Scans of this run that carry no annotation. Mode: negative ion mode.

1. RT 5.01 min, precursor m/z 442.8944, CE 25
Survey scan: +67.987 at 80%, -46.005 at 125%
|| m/z || Abund ||
|| 85.0539 || 34 ||
|| 102.9553 || 100 ||
|| 173.0790 || 38 ||
|| 174.0425 || 32 ||
|| 238.9312 || 60 ||
|| 293.9786 || 37 ||

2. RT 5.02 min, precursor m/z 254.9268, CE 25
|| m/z || Abund ||
|| 78.9571 || 16 ||
|| 93.9126 || 10 ||
|| 186.9404 || 100 ||
|| 254.9247 || 14 ||

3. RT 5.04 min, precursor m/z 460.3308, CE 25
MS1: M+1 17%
|| m/z || Abund ||
|| 134.1652 || 12 ||
|| 221.2308 || 13 ||
|| 295.7599 || 12 ||
|| 460.3320 || 100 ||

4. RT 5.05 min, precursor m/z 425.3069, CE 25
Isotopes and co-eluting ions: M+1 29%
|| m/z || Abund ||
|| 79.9511 || 17 ||
|| 296.7232 || 18 ||
|| 356.6956 || 17 ||
|| 368.2350 || 100 ||

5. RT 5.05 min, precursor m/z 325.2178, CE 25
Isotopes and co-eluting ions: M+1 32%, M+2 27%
|| m/z || Abund ||
|| 80.6714 || 12 ||
|| 81.2051 || 12 ||
|| 97.4772 || 18 ||
|| 137.6951 || 10 ||
|| 290.5299 || 13 ||
|| 325.2170 || 100 ||

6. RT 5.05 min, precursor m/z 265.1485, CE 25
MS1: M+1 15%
|| m/z || Abund ||
|| 81.5539 || 14 ||
|| 86.8476 || 12 ||
|| 97.4753 || 14 ||
|| 219.8440 || 13 ||
|| 265.1479 || 100 ||

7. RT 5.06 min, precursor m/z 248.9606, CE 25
|| m/z || Abund ||
|| 112.9845 || 100 ||

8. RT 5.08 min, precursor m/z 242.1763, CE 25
|| m/z || Abund ||
|| 146.9606 || 28 ||
|| 174.9420 || 13 ||
|| 174.9551 || 100 ||
|| 227.0747 || 13 ||
|| 242.1761 || 90 ||

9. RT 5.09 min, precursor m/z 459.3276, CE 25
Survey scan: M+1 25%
|| m/z || Abund ||
|| 79.2160 || 14 ||
|| 88.0896 || 12 ||
|| 97.4801 || 20 ||
|| 99.3887 || 14 ||
|| 150.7036 || 12 ||
|| 254.9231 || 16 ||
|| 269.5798 || 13 ||
|| 459.3256 || 100 ||

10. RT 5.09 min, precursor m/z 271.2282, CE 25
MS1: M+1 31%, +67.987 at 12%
|| m/z || Abund ||
|| 81.5681 || 15 ||
|| 88.6608 || 13 ||
|| 97.4779 || 32 ||
|| 110.5284 || 16 ||
|| 188.5197 || 17 ||
|| 271.2285 || 100 ||

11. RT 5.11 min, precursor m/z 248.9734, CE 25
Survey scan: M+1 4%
|| m/z || Abund ||
|| 112.9844 || 1 ||
|| 248.9732 || 100 ||

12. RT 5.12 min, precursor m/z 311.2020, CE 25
|| m/z || Abund ||
|| 87.9039 || 6 ||
|| 88.9151 || 7 ||
|| 93.1209 || 5 ||
|| 149.0957 || 11 ||
|| 174.9553 || 100 ||

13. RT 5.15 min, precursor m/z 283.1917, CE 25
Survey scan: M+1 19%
|| m/z || Abund ||
|| 97.4754 || 29 ||
|| 97.4803 || 32 ||
|| 99.2513 || 28 ||
|| 196.2767 || 32 ||
|| 283.1919 || 100 ||

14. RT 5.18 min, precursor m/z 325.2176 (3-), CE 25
|| m/z || Abund ||
|| 86.9895 || 8 ||
|| 90.7540 || 8 ||
|| 97.4757 || 8 ||
|| 141.1913 || 7 ||
|| 172.4489 || 10 ||
|| 176.0081 || 7 ||
|| 214.8307 || 8 ||
|| 286.3005 || 8 ||
|| 288.2296 || 8 ||
|| 325.2172 || 100 ||
|| 371.0751 || 8 ||
|| 433.2325 || 8 ||
|| 436.9634 || 9 ||
|| 472.9658 || 8 ||
|| 658.9210 || 9 ||
|| 893.0300 || 11 ||

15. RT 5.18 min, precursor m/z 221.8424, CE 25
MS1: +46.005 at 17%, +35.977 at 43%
|| m/z || Abund ||
|| 120.9169 || 7 ||
|| 162.8374 || 11 ||
|| 206.2381 || 8 ||
|| 221.8420 || 100 ||

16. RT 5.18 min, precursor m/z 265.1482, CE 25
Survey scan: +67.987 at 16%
|| m/z || Abund ||
|| 97.4783 || 17 ||
|| 143.0654 || 9 ||
|| 224.6040 || 9 ||
|| 265.1483 || 100 ||

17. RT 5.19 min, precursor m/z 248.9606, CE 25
|| m/z || Abund ||
|| 112.9844 || 100 ||

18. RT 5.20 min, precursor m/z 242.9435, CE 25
|| m/z || Abund ||
|| 121.1445 || 4 ||
|| 146.9601 || 29 ||
|| 160.9486 || 4 ||
|| 174.9554 || 100 ||
|| 181.1591 || 4 ||
|| 225.1491 || 6 ||
|| 226.9314 || 4 ||

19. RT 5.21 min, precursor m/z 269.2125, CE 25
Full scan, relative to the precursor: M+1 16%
|| m/z || Abund ||
|| 223.0186 || 8 ||
|| 269.2121 || 100 ||

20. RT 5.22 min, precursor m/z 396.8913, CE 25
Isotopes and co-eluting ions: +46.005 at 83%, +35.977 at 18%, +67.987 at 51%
|| m/z || Abund ||
|| 90.9318 || 26 ||
|| 144.1472 || 20 ||
|| 146.9224 || 70 ||
|| 182.8562 || 21 ||
|| 192.9283 || 100 ||
|| 241.1410 || 23 ||

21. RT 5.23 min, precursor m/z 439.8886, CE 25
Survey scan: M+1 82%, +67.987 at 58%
|| m/z || Abund ||
|| 97.4789 || 100 ||
|| 102.8140 || 69 ||
|| 117.5877 || 65 ||
|| 154.3222 || 68 ||
|| 209.2779 || 83 ||
|| 329.8529 || 71 ||
|| 384.7928 || 77 ||

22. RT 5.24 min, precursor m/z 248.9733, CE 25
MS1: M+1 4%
|| m/z || Abund ||
|| 112.9845 || 1 ||
|| 248.9731 || 100 ||

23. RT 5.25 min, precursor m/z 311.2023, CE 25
|| m/z || Abund ||
|| 75.9140 || 5 ||
|| 118.0267 || 6 ||
|| 146.9604 || 12 ||
|| 149.0962 || 9 ||
|| 174.9554 || 100 ||
|| 311.1982 || 60 ||

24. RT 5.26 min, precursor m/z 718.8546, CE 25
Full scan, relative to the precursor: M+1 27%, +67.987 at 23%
|| m/z || Abund ||
|| 112.9830 || 28 ||
|| 159.8040 || 29 ||
|| 174.9554 || 36 ||
|| 186.8850 || 30 ||
|| 242.9431 || 60 ||
|| 247.1286 || 26 ||
|| 319.8005 || 27 ||
|| 533.5770 || 32 ||
|| 580.4587 || 100 ||

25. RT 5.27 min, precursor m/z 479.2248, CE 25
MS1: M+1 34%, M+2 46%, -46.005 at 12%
|| m/z || Abund ||
|| 82.8998 || 35 ||
|| 97.4791 || 100 ||
|| 108.5542 || 41 ||
|| 141.4622 || 34 ||
|| 158.9436 || 35 ||
|| 171.4198 || 42 ||
|| 171.4455 || 45 ||
|| 200.1693 || 41 ||
|| 201.3031 || 40 ||

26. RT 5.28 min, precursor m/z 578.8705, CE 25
|| m/z || Abund ||
|| 97.4753 || 23 ||
|| 167.3413 || 18 ||
|| 179.2291 || 20 ||
|| 534.1478 || 100 ||

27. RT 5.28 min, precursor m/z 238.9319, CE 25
|| m/z || Abund ||
|| 81.0406 || 11 ||
|| 83.9821 || 12 ||
|| 102.9554 || 100 ||

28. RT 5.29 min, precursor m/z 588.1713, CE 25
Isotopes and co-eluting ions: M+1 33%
|| m/z || Abund ||
|| 194.1077 || 37 ||
|| 357.2687 || 50 ||
|| 397.2568 || 38 ||
|| 418.4028 || 41 ||
|| 455.4254 || 38 ||
|| 468.6567 || 41 ||
|| 543.1729 || 100 ||
|| 588.1661 || 46 ||

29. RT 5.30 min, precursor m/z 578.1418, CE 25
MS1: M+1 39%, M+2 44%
|| m/z || Abund ||
|| 97.4782 || 14 ||
|| 220.3580 || 5 ||
|| 291.1090 || 6 ||
|| 337.6276 || 6 ||
|| 533.1437 || 100 ||
|| 578.1422 || 38 ||

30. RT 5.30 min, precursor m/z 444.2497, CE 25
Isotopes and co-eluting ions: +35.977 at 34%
|| m/z || Abund ||
|| 129.0852 || 12 ||
|| 359.1536 || 17 ||
|| 360.1558 || 100 ||
|| 428.2175 || 66 ||

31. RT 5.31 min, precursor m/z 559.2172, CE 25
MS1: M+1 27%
|| m/z || Abund ||
|| 148.1560 || 13 ||
|| 178.1665 || 10 ||
|| 270.2943 || 10 ||
|| 559.2162 || 100 ||

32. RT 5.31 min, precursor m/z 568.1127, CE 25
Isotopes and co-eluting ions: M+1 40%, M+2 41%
|| m/z || Abund ||
|| 78.9322 || 23 ||
|| 83.0969 || 19 ||
|| 97.4771 || 22 ||
|| 101.5394 || 21 ||
|| 122.6389 || 19 ||
|| 164.6404 || 21 ||
|| 219.5957 || 20 ||
|| 568.1082 || 100 ||

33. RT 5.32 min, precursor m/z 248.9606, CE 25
|| m/z || Abund ||
|| 112.9843 || 100 ||

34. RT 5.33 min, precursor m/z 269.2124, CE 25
|| m/z || Abund ||
|| 152.1415 || 9 ||
|| 269.2118 || 100 ||

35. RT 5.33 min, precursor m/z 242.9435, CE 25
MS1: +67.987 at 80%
|| m/z || Abund ||
|| 87.1035 || 4 ||
|| 105.8849 || 4 ||
|| 146.9600 || 31 ||
|| 174.9554 || 100 ||
|| 225.1494 || 8 ||

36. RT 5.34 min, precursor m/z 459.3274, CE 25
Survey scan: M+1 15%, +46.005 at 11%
|| m/z || Abund ||
|| 113.0170 || 4 ||
|| 166.9641 || 3 ||
|| 174.9559 || 4 ||
|| 254.9239 || 4 ||
|| 459.3269 || 100 ||

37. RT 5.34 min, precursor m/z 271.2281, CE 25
|| m/z || Abund ||
|| 84.2089 || 14 ||
|| 271.2269 || 100 ||

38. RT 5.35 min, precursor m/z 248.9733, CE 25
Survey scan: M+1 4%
|| m/z || Abund ||
|| 112.9844 || 1 ||
|| 248.9732 || 100 ||

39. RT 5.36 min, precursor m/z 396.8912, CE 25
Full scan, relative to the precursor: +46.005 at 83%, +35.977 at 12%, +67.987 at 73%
|| m/z || Abund ||
|| 90.9316 || 31 ||
|| 92.9924 || 32 ||
|| 137.9764 || 36 ||
|| 146.9227 || 91 ||
|| 192.9293 || 100 ||
|| 198.8622 || 35 ||
|| 216.9117 || 31 ||

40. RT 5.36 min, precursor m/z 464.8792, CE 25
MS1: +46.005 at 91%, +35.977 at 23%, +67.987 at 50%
|| m/z || Abund ||
|| 89.1178 || 49 ||
|| 130.0834 || 49 ||
|| 146.9235 || 62 ||
|| 192.9286 || 100 ||

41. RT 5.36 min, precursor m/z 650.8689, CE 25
|| m/z || Abund ||
|| 138.0282 || 27 ||
|| 159.8809 || 27 ||
|| 174.9553 || 78 ||
|| 242.9431 || 100 ||
|| 365.3427 || 84 ||
|| 442.7874 || 30 ||
|| 471.5368 || 28 ||
|| 590.4171 || 73 ||

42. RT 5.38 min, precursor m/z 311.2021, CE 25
|| m/z || Abund ||
|| 146.9601 || 13 ||
|| 149.0959 || 10 ||
|| 174.9554 || 100 ||
|| 252.3183 || 5 ||
|| 289.2163 || 5 ||
|| 311.1996 || 92 ||

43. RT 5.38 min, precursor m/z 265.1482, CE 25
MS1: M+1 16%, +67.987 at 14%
|| m/z || Abund ||
|| 103.9898 || 8 ||
|| 116.9962 || 8 ||
|| 161.0607 || 9 ||
|| 265.1478 || 100 ||

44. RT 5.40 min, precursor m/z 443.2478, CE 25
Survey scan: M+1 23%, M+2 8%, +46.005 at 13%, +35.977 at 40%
|| m/z || Abund ||
|| 102.9551 || 39 ||
|| 115.9192 || 20 ||
|| 126.1534 || 14 ||
|| 223.9502 || 11 ||
|| 273.9217 || 14 ||
|| 359.1536 || 100 ||
|| 396.8496 || 14 ||
|| 427.2163 || 56 ||
|| 437.2708 || 14 ||
|| 443.2495 || 18 ||

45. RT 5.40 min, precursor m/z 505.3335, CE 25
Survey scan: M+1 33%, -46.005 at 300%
|| m/z || Abund ||
|| 146.8757 || 22 ||
|| 150.8498 || 21 ||
|| 212.8031 || 24 ||
|| 219.8622 || 23 ||
|| 459.3290 || 100 ||

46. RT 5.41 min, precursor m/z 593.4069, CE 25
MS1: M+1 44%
|| m/z || Abund ||
|| 86.8525 || 74 ||
|| 97.4762 || 80 ||
|| 391.2802 || 100 ||
|| 427.5772 || 92 ||

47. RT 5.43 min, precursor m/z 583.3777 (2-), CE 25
|| m/z || Abund ||
|| 97.4773 || 100 ||
|| 128.2075 || 35 ||
|| 136.0158 || 32 ||
|| 163.0381 || 42 ||
|| 172.5208 || 44 ||
|| 192.9071 || 37 ||
|| 242.9430 || 45 ||
|| 309.7540 || 40 ||
|| 446.9433 || 40 ||
|| 693.3008 || 43 ||

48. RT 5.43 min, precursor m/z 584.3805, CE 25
|| m/z || Abund ||
|| 167.0682 || 69 ||
|| 200.0296 || 79 ||
|| 240.2237 || 69 ||
|| 390.2899 || 100 ||
|| 542.6350 || 72 ||
|| 556.2373 || 69 ||

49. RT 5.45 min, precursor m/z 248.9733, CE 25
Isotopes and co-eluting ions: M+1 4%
|| m/z || Abund ||
|| 112.9844 || 1 ||
|| 248.9731 || 100 ||

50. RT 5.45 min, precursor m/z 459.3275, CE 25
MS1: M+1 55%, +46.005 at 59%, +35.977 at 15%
|| m/z || Abund ||
|| 97.4795 || 7 ||
|| 273.8126 || 6 ||
|| 296.5549 || 5 ||
|| 353.4894 || 5 ||
|| 459.3277 || 100 ||

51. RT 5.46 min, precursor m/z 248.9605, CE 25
|| m/z || Abund ||
|| 112.9844 || 100 ||

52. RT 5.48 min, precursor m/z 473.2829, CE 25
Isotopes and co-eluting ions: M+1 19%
|| m/z || Abund ||
|| 75.0440 || 9 ||
|| 129.1232 || 9 ||
|| 173.9387 || 9 ||
|| 313.2460 || 9 ||
|| 401.9217 || 10 ||
|| 473.2819 || 100 ||

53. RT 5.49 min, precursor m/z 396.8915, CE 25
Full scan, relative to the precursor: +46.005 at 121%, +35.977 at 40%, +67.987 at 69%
|| m/z || Abund ||
|| 90.9315 || 25 ||
|| 112.9838 || 32 ||
|| 127.0526 || 21 ||
|| 146.9224 || 59 ||
|| 192.9282 || 100 ||
|| 280.2773 || 20 ||
|| 316.1526 || 21 ||

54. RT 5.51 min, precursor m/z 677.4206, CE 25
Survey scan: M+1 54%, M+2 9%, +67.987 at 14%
|| m/z || Abund ||
|| 114.0368 || 22 ||
|| 121.9320 || 15 ||
|| 158.0274 || 23 ||
|| 174.0561 || 20 ||
|| 180.0543 || 17 ||
|| 229.1346 || 52 ||
|| 255.1135 || 100 ||
|| 257.9856 || 18 ||
|| 432.1686 || 18 ||
|| 599.4444 || 38 ||

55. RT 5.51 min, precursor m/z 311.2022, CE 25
|| m/z || Abund ||
|| 76.9016 || 4 ||
|| 82.0933 || 5 ||
|| 93.9854 || 5 ||
|| 144.1708 || 5 ||
|| 146.9601 || 7 ||
|| 149.0964 || 15 ||
|| 174.9553 || 100 ||
|| 311.1993 || 82 ||

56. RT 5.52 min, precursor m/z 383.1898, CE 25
|| m/z || Abund ||
|| 99.9239 || 9 ||
|| 115.9191 || 4 ||
|| 116.9273 || 35 ||
|| 200.0715 || 2 ||
|| 339.2019 || 3 ||
|| 371.1908 || 5 ||
|| 383.1896 || 100 ||

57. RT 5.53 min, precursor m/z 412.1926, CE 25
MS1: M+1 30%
|| m/z || Abund ||
|| 87.0110 || 9 ||
|| 99.9238 || 24 ||
|| 115.9192 || 20 ||
|| 116.9272 || 42 ||
|| 132.0616 || 8 ||
|| 180.1866 || 8 ||
|| 247.2404 || 9 ||
|| 368.2015 || 18 ||
|| 386.2135 || 100 ||

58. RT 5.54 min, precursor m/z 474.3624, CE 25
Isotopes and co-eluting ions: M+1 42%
|| m/z || Abund ||
|| 86.0348 || 4 ||
|| 89.0806 || 4 ||
|| 95.0871 || 4 ||
|| 189.9337 || 4 ||
|| 338.8789 || 5 ||
|| 444.7210 || 5 ||
|| 474.3628 || 100 ||

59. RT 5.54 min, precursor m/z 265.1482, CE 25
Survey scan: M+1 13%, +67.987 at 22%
|| m/z || Abund ||
|| 96.9584 || 13 ||
|| 97.4800 || 16 ||
|| 162.3221 || 5 ||
|| 219.8453 || 7 ||
|| 265.1476 || 100 ||

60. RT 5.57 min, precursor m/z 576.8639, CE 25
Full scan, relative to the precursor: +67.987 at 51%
|| m/z || Abund ||
|| 80.8415 || 36 ||
|| 86.1713 || 36 ||
|| 97.4744 || 42 ||
|| 97.4800 || 46 ||
|| 121.4754 || 38 ||
|| 146.3962 || 41 ||
|| 251.5010 || 41 ||
|| 268.4790 || 40 ||
|| 273.5142 || 42 ||
|| 304.9135 || 100 ||

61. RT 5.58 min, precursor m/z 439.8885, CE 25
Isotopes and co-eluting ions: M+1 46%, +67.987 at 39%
|| m/z || Abund ||
|| 89.8235 || 20 ||
|| 97.3067 || 21 ||
|| 134.7143 || 19 ||
|| 189.2755 || 19 ||
|| 227.9576 || 20 ||
|| 235.9253 || 100 ||
|| 239.9429 || 20 ||

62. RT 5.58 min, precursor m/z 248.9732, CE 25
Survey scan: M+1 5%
|| m/z || Abund ||
|| 112.9844 || 3 ||
|| 248.9732 || 100 ||

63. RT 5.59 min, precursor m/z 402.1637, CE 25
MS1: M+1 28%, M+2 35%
|| m/z || Abund ||
|| 99.9241 || 8 ||
|| 102.9981 || 2 ||
|| 109.8900 || 2 ||
|| 115.9192 || 3 ||
|| 118.8984 || 14 ||
|| 129.9745 || 3 ||
|| 135.9019 || 3 ||
|| 214.0563 || 2 ||
|| 347.7659 || 2 ||
|| 353.9380 || 2 ||
|| 366.1866 || 31 ||
|| 402.1637 || 100 ||

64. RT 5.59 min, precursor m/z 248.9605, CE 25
|| m/z || Abund ||
|| 112.9843 || 100 ||

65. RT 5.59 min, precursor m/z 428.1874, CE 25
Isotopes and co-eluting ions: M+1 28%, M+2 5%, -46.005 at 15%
|| m/z || Abund ||
|| 80.0750 || 17 ||
|| 99.9238 || 50 ||
|| 100.9318 || 31 ||
|| 115.9193 || 65 ||
|| 116.9274 || 25 ||
|| 161.8928 || 22 ||
|| 174.0275 || 17 ||
|| 233.8761 || 18 ||
|| 291.8853 || 42 ||
|| 383.1883 || 100 ||
|| 401.7242 || 18 ||

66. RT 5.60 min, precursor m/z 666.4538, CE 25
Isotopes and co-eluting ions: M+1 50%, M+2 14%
|| m/z || Abund ||
|| 116.9271 || 8 ||
|| 320.7827 || 3 ||
|| 330.7987 || 3 ||
|| 383.1899 || 100 ||

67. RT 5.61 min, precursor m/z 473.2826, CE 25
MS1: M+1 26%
|| m/z || Abund ||
|| 97.4743 || 4 ||
|| 97.4803 || 5 ||
|| 127.6903 || 3 ||
|| 137.5178 || 3 ||
|| 146.6147 || 3 ||
|| 308.9962 || 3 ||
|| 473.2821 || 100 ||

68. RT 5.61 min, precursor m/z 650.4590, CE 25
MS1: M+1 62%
|| m/z || Abund ||
|| 91.0155 || 5 ||
|| 99.9242 || 13 ||
|| 120.1367 || 6 ||
|| 174.9556 || 15 ||
|| 221.9259 || 5 ||
|| 242.9428 || 29 ||
|| 283.2650 || 13 ||
|| 310.9335 || 11 ||
|| 366.1866 || 65 ||
|| 410.8515 || 5 ||
|| 650.4569 || 100 ||

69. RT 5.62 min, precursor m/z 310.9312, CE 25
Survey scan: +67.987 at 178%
|| m/z || Abund ||
|| 146.9603 || 7 ||
|| 149.0966 || 7 ||
|| 174.9554 || 100 ||

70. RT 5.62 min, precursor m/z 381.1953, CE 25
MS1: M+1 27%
|| m/z || Abund ||
|| 97.9296 || 8 ||
|| 113.9239 || 8 ||
|| 114.9324 || 30 ||
|| 120.1598 || 6 ||
|| 244.8954 || 12 ||
|| 381.1955 || 100 ||

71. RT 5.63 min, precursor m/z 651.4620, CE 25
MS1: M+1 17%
|| m/z || Abund ||
|| 85.8664 || 18 ||
|| 156.1714 || 18 ||
|| 174.9559 || 25 ||
|| 294.9736 || 15 ||
|| 366.1872 || 45 ||
|| 367.1890 || 42 ||
|| 472.1694 || 20 ||
|| 539.8041 || 19 ||
|| 651.4598 || 100 ||

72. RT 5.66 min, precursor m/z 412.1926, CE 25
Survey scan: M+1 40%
|| m/z || Abund ||
|| 79.0891 || 10 ||
|| 99.9241 || 21 ||
|| 115.9192 || 21 ||
|| 116.9270 || 45 ||
|| 137.9005 || 10 ||
|| 368.2002 || 18 ||
|| 371.8813 || 11 ||
|| 386.2137 || 100 ||
|| 412.1948 || 19 ||

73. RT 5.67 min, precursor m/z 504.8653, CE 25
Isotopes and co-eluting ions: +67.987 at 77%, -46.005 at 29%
|| m/z || Abund ||
|| 164.9266 || 100 ||
|| 174.9556 || 75 ||
|| 232.9141 || 63 ||
|| 381.9536 || 32 ||
|| 392.9745 || 29 ||
|| 465.8684 || 36 ||

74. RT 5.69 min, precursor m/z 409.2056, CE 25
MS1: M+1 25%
|| m/z || Abund ||
|| 99.9242 || 11 ||
|| 101.8585 || 5 ||
|| 107.0249 || 5 ||
|| 115.9194 || 10 ||
|| 116.9272 || 23 ||
|| 194.0023 || 6 ||
|| 409.2054 || 100 ||

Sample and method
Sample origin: Homo sapiens
Mass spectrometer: Thermo Q Exactive Orbitrap
Preparation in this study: Cell pellets extracted with methanol-chloroform, organic phase dried and reconstituted in 50% isopropanol/acetonitrile; reversed-phase C18 UPLC (CSH), Q Exactive Orbitrap, DDA, positive and negative modes.
Run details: material: renal cancer cells; genotype: STBD1 knockdown (shSTBD1); method: negative ion mode; medium: DMEM with 10% fetal bovine serum; strain: RCC4; extract: methanol-chloroform lipid extraction
Title: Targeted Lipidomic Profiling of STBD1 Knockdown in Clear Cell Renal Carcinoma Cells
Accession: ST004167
